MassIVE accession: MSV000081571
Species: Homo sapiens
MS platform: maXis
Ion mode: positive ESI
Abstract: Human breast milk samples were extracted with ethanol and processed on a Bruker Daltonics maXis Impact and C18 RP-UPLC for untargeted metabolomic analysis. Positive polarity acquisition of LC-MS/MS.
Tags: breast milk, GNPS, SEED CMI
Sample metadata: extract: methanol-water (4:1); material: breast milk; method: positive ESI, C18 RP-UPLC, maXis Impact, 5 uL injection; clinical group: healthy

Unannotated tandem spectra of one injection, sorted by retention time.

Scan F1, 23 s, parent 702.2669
365.1059	125
363.0999	67
362.0965	999
353.0912	135
343.1242	84
326.1182	51
325.1128	232
281.0723	45
272.0641	107
163.0602	653
145.0498	219

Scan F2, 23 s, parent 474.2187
163.0598	85
145.0502	111
133.1053	81
132.1010	999
86.0969	495

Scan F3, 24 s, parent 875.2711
533.6534	48
533.1559	105
363.0984	78
362.0964	999
353.0940	46

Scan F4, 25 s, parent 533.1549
381.0771	57
363.0988	99
363.0615	52
362.0972	999
354.0962	50
353.0912	532
344.0872	136
321.0510	145
281.0710	312
279.0365	141
272.0656	634
263.0588	337
261.0278	95
251.0597	61
242.0538	66
200.0439	370
191.0389	437
182.0327	276

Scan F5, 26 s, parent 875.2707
533.6538	49
533.1541	125
363.0985	98
362.0965	999
353.0931	42

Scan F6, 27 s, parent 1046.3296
534.1592	77
533.6590	167
533.1561	443
365.1065	124
363.0986	84
362.0977	999
325.1144	65
163.0604	54

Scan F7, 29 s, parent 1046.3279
534.1575	57
533.6543	178
533.1554	447
365.1066	142
363.0976	95
362.0966	999
325.1136	76

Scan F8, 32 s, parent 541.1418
397.0423	508
379.0299	212
370.0805	108
365.0982	128
361.0794	88
352.0806	118
337.0175	351
319.0094	95
295.0157	163
278.0032	205
277.0007	999
234.9901	151
228.9806	260
198.9707	230
164.0633	94
163.0608	162
127.0380	90
97.0277	98

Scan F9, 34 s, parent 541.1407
397.0419	388
379.0291	413
337.0274	290
295.0005	124
289.0036	218
279.0062	129
278.0032	154
277.0014	999
271.0479	120
261.0341	103
234.9918	75
230.9966	100
228.9797	163
198.9716	96
174.9691	85
163.0644	85
145.0493	149
85.0293	73

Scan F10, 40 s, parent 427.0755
427.0694	82
321.0413	116
279.0403	745
262.0315	87
261.0273	999
237.0291	169
219.0185	85
213.0085	74
211.0213	93
210.0095	79
207.0117	70
203.0211	91
201.0058	116
194.9641	75
191.0357	116
189.0069	187
180.0037	87
158.9980	103

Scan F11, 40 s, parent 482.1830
366.1070	59
365.1081	127
364.9408	73
360.0053	50
344.0842	82
337.1024	55
318.9416	59
279.0397	124
267.0373	50
245.0040	60
223.0580	63
207.0195	94
205.0337	62
193.9868	92
189.0176	55
163.0175	73
141.0778	57
140.0668	999

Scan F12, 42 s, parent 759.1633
604.1372	77
603.1446	502
484.0997	250
483.1015	999
436.0569	142
435.0578	679
419.0464	136
417.0467	484
411.0756	76
383.0678	85
376.0218	77
365.1003	184
321.0493	707
279.0330	317
261.0249	136
214.9930	75
189.0049	75
177.0077	87

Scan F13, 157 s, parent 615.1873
478.3386	48
338.1094	111
337.1042	999
301.0735	248
279.0928	85
226.0291	49

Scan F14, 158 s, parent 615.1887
516.2551	55
512.3836	68
460.8541	60
442.1305	52
438.0917	53
425.0808	60
373.0732	61
372.9384	71
365.1007	55
339.1282	69
338.1081	344
337.1042	999
301.0754	188
226.0317	70
215.1365	55
199.9314	61
177.0102	57
156.9952	71

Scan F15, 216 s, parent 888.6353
885.6530	71
880.4641	61
783.6802	72
731.5400	61
677.3505	57
676.3452	65
640.9661	58
287.1831	231
286.1763	999
219.1102	143
212.1503	90
211.1506	87
191.1236	136
189.1203	143
183.1483	307
169.1316	81
129.1009	88
120.0792	127

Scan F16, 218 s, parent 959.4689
858.4097	75
385.2424	42
287.1796	123
286.1768	999
211.1451	284
189.1217	129
184.1529	47
183.1470	283
102.0557	46

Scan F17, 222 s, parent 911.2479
893.4674	80
831.4034	73
830.9790	71
802.7568	74
741.5614	75
529.2671	75
444.2421	82
332.2031	79
287.1765	176
286.1755	999
261.1631	165
234.1702	86
233.1657	183
211.1441	313
183.1524	327
140.0808	75
120.0830	173
86.0947	155

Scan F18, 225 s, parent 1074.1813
979.4553	138
979.1255	104
973.1077	61
940.4518	53
940.1073	45
902.7920	51
901.3932	46
812.3632	74
693.2957	45
644.0061	59
585.2396	45
385.2455	58
287.1816	136
286.1752	999
212.1474	57
211.1429	230
184.1515	46
183.1503	118

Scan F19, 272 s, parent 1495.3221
1490.8351	138
1486.5591	149
1442.3241	179
1442.0719	261
1441.7987	291
1441.5563	271
1441.2926	157
1434.0669	210
1361.7643	136
531.3210	426
501.3090	260
418.2390	123
322.1853	142
321.1801	999
303.1703	272
293.1854	602
291.1696	456
263.1768	222

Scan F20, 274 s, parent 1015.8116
973.7738	206
973.5230	288
973.2983	242
862.4725	373
729.4006	210
622.3846	268
572.8362	165
572.3293	192
509.3083	249
426.2323	262
396.2248	514
325.1837	999
268.1620	207
211.1452	216
205.1174	328
197.1271	350
169.1345	363
143.1179	164

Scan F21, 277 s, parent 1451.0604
1438.5844	108
1438.2866	207
1438.0565	361
1437.8055	447
1437.5503	789
1437.2992	445
1437.0491	332
1436.8208	137
1361.5120	117
516.3218	130
515.3213	526
453.2455	126
354.1801	107
306.1859	175
305.1854	952
278.1958	190
277.1927	999
164.1069	215

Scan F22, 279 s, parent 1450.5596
1438.3102	250
1438.0811	168
1437.8099	277
1437.5562	325
1437.3068	422
1437.0693	214
516.3266	157
515.3235	498
341.2115	91
313.2089	90
306.1883	201
305.1865	764
291.1750	122
278.1959	146
277.1911	999
226.1200	91
183.1504	99
164.1087	103

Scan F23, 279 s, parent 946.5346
666.3534	261
564.3135	251
552.3164	373
454.2556	258
453.2490	492
448.2316	342
354.1725	999
310.2096	525
282.1802	299
233.1298	264
226.1202	406
214.1569	305
213.1594	278
211.1428	684
205.1194	348
185.1646	447
183.1494	912
169.1315	278

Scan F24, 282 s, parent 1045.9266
890.0197	172
889.5401	212
578.3116	358
473.2381	211
453.2430	240
410.2368	204
367.2298	206
354.1750	568
340.1577	243
323.1686	211
268.1648	357
261.1260	258
226.1179	999
185.1266	177
183.1477	284
169.1346	166
169.0971	313
129.1026	168

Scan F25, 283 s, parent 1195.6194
1143.6483	431
1136.6144	448
1136.1130	624
1135.6143	523
1038.0413	495
578.2970	555
566.3299	410
473.2372	427
453.2437	685
410.2428	668
340.1712	505
282.1806	418
268.1645	468
245.1265	583
233.1304	447
226.1178	999
211.1427	828
183.1489	727

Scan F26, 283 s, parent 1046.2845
890.0201	266
862.4847	224
453.2390	351
410.2384	344
367.2349	313
354.1751	416
340.1584	255
323.1701	214
298.2116	245
282.1814	323
268.1672	339
233.1286	250
226.1184	999
211.1438	309
198.1241	264
183.1494	378
169.0982	262
86.0974	218

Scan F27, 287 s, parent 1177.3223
1072.5604	470
1072.0593	341
1071.5693	423
973.9993	412
973.5009	313
578.2975	479
480.3146	313
465.2179	428
453.2459	290
437.2236	358
410.2408	593
367.2373	396
318.1433	633
268.1666	524
245.1284	580
226.1186	999
211.1439	479
183.1486	444

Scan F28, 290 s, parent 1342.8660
1168.6228	399
1167.6061	717
776.4755	403
584.8049	476
584.3041	461
566.3273	852
523.3237	455
465.2134	492
453.2438	558
437.2208	534
410.2390	999
367.2356	659
340.1648	399
318.1454	437
268.1664	654
226.1179	936
211.1449	567
169.0983	473

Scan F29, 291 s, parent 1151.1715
890.5521	292
889.5415	323
584.8071	409
584.3082	598
578.2932	321
473.2396	435
465.2144	334
453.2419	363
410.2409	591
340.1621	374
318.1438	297
282.1786	296
268.1660	358
245.1300	449
244.1661	359
226.1199	999
211.1449	851
183.1508	541

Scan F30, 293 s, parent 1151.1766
1126.6453	217
584.8057	329
584.3027	339
578.2940	301
566.3290	478
473.2410	455
453.2452	261
410.2394	365
367.2353	365
340.1651	267
318.1439	261
299.2072	244
268.1652	409
245.1273	362
233.1323	315
226.1180	999
211.1432	353
183.1478	400

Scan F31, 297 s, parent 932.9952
753.4521	172
640.3518	146
624.3745	173
453.2447	217
339.2021	203
325.1813	193
323.1708	235
268.1656	146
245.1285	359
226.1166	999
211.1420	501
185.1276	147
183.1512	458
169.1317	151
157.0920	139
138.0538	157
136.0741	161
129.1010	232

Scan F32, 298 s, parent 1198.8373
1059.6179	193
697.3721	218
688.3852	300
687.8802	731
687.3800	999
640.3768	175
624.3742	312
598.3043	214
511.2847	292
470.2393	201
469.2779	229
436.2539	496
327.1613	220
323.1770	219
309.1548	201
226.1180	786
211.1422	267
183.1492	253

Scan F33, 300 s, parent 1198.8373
1059.6182	233
697.3712	202
688.3786	275
687.8812	624
687.3787	776
624.3658	314
598.2979	256
511.2854	346
469.2760	198
436.2540	613
339.2014	204
327.1678	264
323.1702	338
309.1553	165
244.1649	179
226.1179	999
211.1427	519
183.1483	393

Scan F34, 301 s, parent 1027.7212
946.5228	185
697.3640	178
624.3681	274
598.3010	240
507.2219	212
470.2535	174
437.2528	195
436.2544	337
422.2415	160
354.1756	215
327.1649	201
323.1686	232
226.1539	196
226.1178	999
211.1426	420
198.1232	171
183.1486	580
169.1315	190

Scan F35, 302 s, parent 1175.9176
1173.6649	188
1173.6248	192
1173.4086	187
1143.6515	243
640.3700	157
624.3730	258
511.2874	296
470.2471	178
436.2537	411
341.1837	196
323.1682	215
309.1526	207
226.1194	999
211.1426	609
198.1242	302
183.1480	434
159.0920	176
136.0750	350

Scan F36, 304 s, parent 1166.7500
1143.6477	292
1059.6125	250
1016.3254	216
1015.8213	237
946.5300	221
640.8840	221
640.3780	556
624.3692	312
598.3026	326
511.2870	246
470.2433	293
436.2551	463
354.1747	242
327.1654	221
323.1714	389
226.1180	999
211.1431	550
183.1480	467

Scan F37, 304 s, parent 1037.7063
598.3011	187
566.3195	159
473.2347	153
453.2449	196
436.2533	263
410.2479	147
354.1767	181
339.2013	169
324.2276	193
323.1696	221
268.1636	195
233.1293	174
226.1524	150
226.1187	999
211.1444	414
198.1250	159
183.1475	570
115.0882	155

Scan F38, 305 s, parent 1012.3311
640.3741	184
624.3716	195
598.3045	130
511.2856	170
436.2532	254
354.1770	162
342.1837	139
341.1808	196
339.2041	129
327.1667	150
323.1703	257
227.1215	144
226.1181	999
211.1438	344
198.1241	211
183.1477	414
169.1329	123
115.0862	126

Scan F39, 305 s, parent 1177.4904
1059.6119	212
946.5237	169
905.4792	207
624.3741	211
598.2992	253
511.2853	144
440.2533	154
436.2528	410
342.1778	160
341.1823	556
327.1651	137
323.1681	288
309.1522	138
227.1218	157
226.1173	999
211.1441	349
198.1245	210
183.1476	260

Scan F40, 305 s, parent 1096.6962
1060.6095	153
1059.6074	133
862.4763	184
624.3631	193
598.2961	146
507.2236	156
453.2425	170
437.2583	150
436.2551	341
408.2566	156
325.1845	171
323.1716	335
227.1181	157
226.1553	164
226.1173	999
211.1428	475
198.1235	134
183.1476	450

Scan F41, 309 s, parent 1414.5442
1408.0929	178
1245.6534	157
906.4807	175
887.4698	215
862.4838	152
624.3671	321
436.2599	319
342.1859	156
341.1833	818
327.1655	133
323.1668	220
227.1199	172
226.1173	999
211.1450	290
198.1221	215
183.1461	145
136.0731	156
120.0794	154

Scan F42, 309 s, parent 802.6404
753.4355	134
697.3661	134
507.2222	172
379.2338	124
365.2085	130
339.1987	163
323.1744	183
227.1232	183
226.1194	999
211.1420	233
205.1187	127
199.1065	135
198.1209	171
184.1526	145
183.1489	175
181.0971	144
159.0910	180
115.0857	275

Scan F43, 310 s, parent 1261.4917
1144.6420	201
624.3676	255
598.3109	256
511.2849	523
440.2540	190
437.2563	206
436.2590	513
408.2583	220
323.1728	503
231.1159	201
226.1183	999
211.1466	266
203.1196	447
198.1234	241
197.1289	217
183.1501	308
169.1339	218
155.1160	232

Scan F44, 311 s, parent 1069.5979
1059.6206	179
862.4789	200
640.3697	279
624.3721	276
598.3051	197
511.2866	294
507.2213	159
453.2484	178
436.2540	362
354.1769	253
339.2031	215
327.1666	181
323.1710	339
226.1184	999
211.1436	402
198.1266	200
197.1265	254
183.1483	614

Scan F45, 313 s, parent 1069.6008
862.4719	156
753.4397	156
697.3698	156
640.3741	211
624.3726	225
598.3069	162
511.2852	226
507.2207	162
453.2412	158
436.2566	347
354.1778	161
327.1670	168
323.1694	330
226.1545	170
226.1181	999
211.1433	493
197.1260	220
183.1487	599

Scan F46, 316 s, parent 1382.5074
1364.7310	460
1363.7263	999
1285.7124	295
1168.6085	263
1167.6041	328
682.3661	415
584.3082	469
578.2974	373
480.3269	291
453.2465	263
437.2153	312
410.2393	504
268.1683	628
240.1718	264
226.1173	321
211.1442	350
183.1488	365
169.0975	402

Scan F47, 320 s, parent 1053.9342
862.4770	159
615.3547	167
511.2824	176
453.2421	212
436.2505	251
339.2048	154
323.1766	149
309.1525	193
245.1265	158
231.1165	167
230.1167	187
226.1569	214
226.1170	999
211.1439	585
203.1229	179
198.1241	229
197.1318	229
183.1492	420

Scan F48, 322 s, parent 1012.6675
624.3674	147
598.2999	174
572.8312	130
453.2374	134
440.2446	130
354.1768	198
340.1692	170
327.1747	171
323.1704	222
282.1784	169
228.1348	146
226.1609	139
226.1195	999
217.1302	128
211.1461	411
183.1483	318
169.1299	118
84.0445	130

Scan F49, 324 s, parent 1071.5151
729.4023	208
624.3768	359
511.2856	280
507.2243	206
453.2473	292
436.2566	563
339.2385	218
323.1704	311
309.1573	204
282.1852	247
226.1587	220
226.1189	999
211.1426	536
209.0893	218
198.1228	309
197.1263	410
183.1489	424
110.0761	239

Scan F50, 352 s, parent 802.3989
721.0486	50
652.7927	56
556.3026	131
538.2924	57
430.1097	61
419.0783	53
410.1959	51
338.2791	238
337.2729	999
314.0463	59
287.0649	53
268.0632	92
250.0396	57
226.1154	100
221.0406	93
220.0370	270
111.1192	69
95.0850	53

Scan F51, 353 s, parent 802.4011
705.8754	57
623.3333	63
549.5518	57
448.1281	65
392.7155	59
341.2563	58
339.2816	104
338.2798	158
337.2748	999
281.1554	56
275.0331	66
250.0438	95
245.1226	75
226.1200	89
220.0357	455
184.0681	138
149.0114	74
136.0790	65

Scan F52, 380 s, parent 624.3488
622.0291	999
558.0157	45
540.0063	147
477.9865	41
337.2740	78

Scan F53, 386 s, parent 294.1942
276.1577	155
275.1519	999
257.2018	80
257.1433	398
239.1335	236
223.0509	127
219.0181	84
212.0155	77
203.1092	69
167.0209	429
153.0105	87
149.0098	482
137.0439	71
131.0050	104
112.9889	195
111.1187	72
109.1027	73
95.0862	121

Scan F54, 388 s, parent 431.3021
349.1888	951
332.1841	182
331.1807	647
294.1931	410
293.1657	413
276.1524	186
275.1533	999
257.2105	159
257.1481	178
239.1324	327
223.0486	747
203.1118	512
185.0335	152
183.1725	136
167.0226	584
149.0119	635
131.0013	512
112.0289	247

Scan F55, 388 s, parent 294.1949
276.1595	67
275.1511	999
257.1429	144
239.1313	179
224.0506	55
223.0456	61
189.1141	46
185.0321	57
167.0220	390
151.0182	76
149.0119	495
134.9951	42
131.0011	150
114.9951	42
112.0266	42
109.0997	58
100.9882	42
84.9550	43

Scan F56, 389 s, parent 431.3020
350.1946	213
349.1887	849
331.1822	714
294.1971	444
293.1627	235
276.1574	201
275.1544	999
257.1439	185
239.1335	277
224.0534	127
223.0474	899
203.1093	590
185.0360	170
183.1736	115
167.0222	339
149.0110	562
131.0019	408
112.0287	260

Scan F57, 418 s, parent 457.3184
311.1752	45
294.1671	72
293.1634	427
277.1843	57
276.1566	84
275.1525	999
257.1429	229
239.1319	160

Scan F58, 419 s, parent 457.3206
353.2016	55
316.1887	42
311.1737	90
294.1702	66
293.1622	496
277.1829	106
277.1600	56
276.1584	158
275.1532	999
257.1397	392
239.1332	128

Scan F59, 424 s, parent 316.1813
293.1649	438
275.1520	999
271.0996	109
268.7224	65
257.1381	113
255.1543	68
253.2605	66
251.0750	77
239.1304	346
233.0646	87
227.0542	72
186.9232	66
174.9967	69
153.1436	63
149.0598	501
112.9698	72
105.0331	174
103.0575	69

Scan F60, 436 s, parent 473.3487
473.3478	212
377.2199	280
359.2110	249
322.7314	162
322.2254	292
321.1936	123
304.1868	95
303.1837	999
285.2443	64
285.1731	272
267.1617	82
241.0592	65
223.0480	330
217.1283	200
167.0245	135
149.0122	168
131.0019	144
112.0255	83

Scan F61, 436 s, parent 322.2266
304.1826	48
303.1849	999
297.1073	52
286.1827	45
285.1727	307
268.1652	77
267.1688	76
259.1230	48
223.0529	113
200.9739	53
167.0189	160
158.0727	44
149.0100	130
131.0000	80
123.1157	60
109.1013	65
95.0907	55
81.0831	65

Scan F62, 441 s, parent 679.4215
587.4154	100
570.4033	98
569.4156	165
551.3957	177
375.2558	318
360.2094	170
359.2086	845
357.2277	153
351.2559	110
341.1953	239
333.1686	156
321.1915	302
315.1630	127
304.1905	121
303.1852	999
285.1758	171
267.1600	237
184.0744	577

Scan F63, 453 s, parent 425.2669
425.2649	999
417.3080	85
365.1943	70
356.8341	59
299.0227	60
281.1380	120
275.0266	89
213.9399	60
198.0658	61
193.1049	91
185.0179	61
184.0746	72
182.0101	80
180.9544	130
178.9707	73
164.8308	59
151.9770	78
95.0882	83

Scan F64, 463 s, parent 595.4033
337.1949	56
336.1931	151
335.1895	999
318.1846	124
317.1787	703

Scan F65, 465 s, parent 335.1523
333.1509	145
331.1396	182
318.1842	441
317.1791	999
203.0180	197
191.0069	181
186.9921	150
185.0138	127
183.0302	169
174.9883	202
170.9775	132
167.0075	132
161.0096	160
155.0047	122
153.9890	135
140.9825	225
130.9985	217
113.9757	135

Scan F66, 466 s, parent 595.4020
337.2074	65
336.1920	113
335.1895	999
318.1865	93
317.1791	715

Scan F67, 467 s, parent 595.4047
336.1942	163
335.1897	999
318.1826	128
317.1797	635

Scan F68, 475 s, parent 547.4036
330.2044	153
329.2000	999
313.2188	46
312.1929	150
311.1908	982
293.1796	376
140.0674	53

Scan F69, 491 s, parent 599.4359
356.2216	48
355.2185	229
338.2103	174
337.2058	999
320.2021	52
319.1989	200

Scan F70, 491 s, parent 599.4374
355.2171	287
338.2100	146
337.2051	999
320.1979	42
319.1962	327

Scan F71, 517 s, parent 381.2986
381.2971	350
225.0447	251
203.0186	449
199.0271	329
191.0016	314
189.0048	999
187.0063	315
185.0096	522
181.0524	305
176.9854	235
174.9900	839
171.0358	277
170.9960	488
167.0377	311
157.0145	258
151.0058	219
145.0168	197
132.9949	248

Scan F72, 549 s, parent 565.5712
349.2267	62
328.3392	115
327.3359	112
318.1815	48
311.3167	187
310.3120	803
309.3292	66
299.3055	227
294.1635	68
284.2951	58
283.2843	122
282.2789	999
281.2952	130
209.1315	73
184.0722	69
175.1496	59
156.0936	52
119.0852	49

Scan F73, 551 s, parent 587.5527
587.5490	999
523.0781	29
445.2433	31
387.2306	31
341.3061	32
339.1683	35
274.0924	32
140.0632	34
86.0912	40

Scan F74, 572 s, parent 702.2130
430.0908	108
429.0882	128
372.0983	103
371.1024	172
360.0332	135
359.0286	401
357.0713	156
356.0704	310
355.0701	844
337.2737	369
303.0229	117
300.0617	114
299.0619	370
285.0122	257
281.0503	119
225.0403	261
223.0629	387
184.0748	999
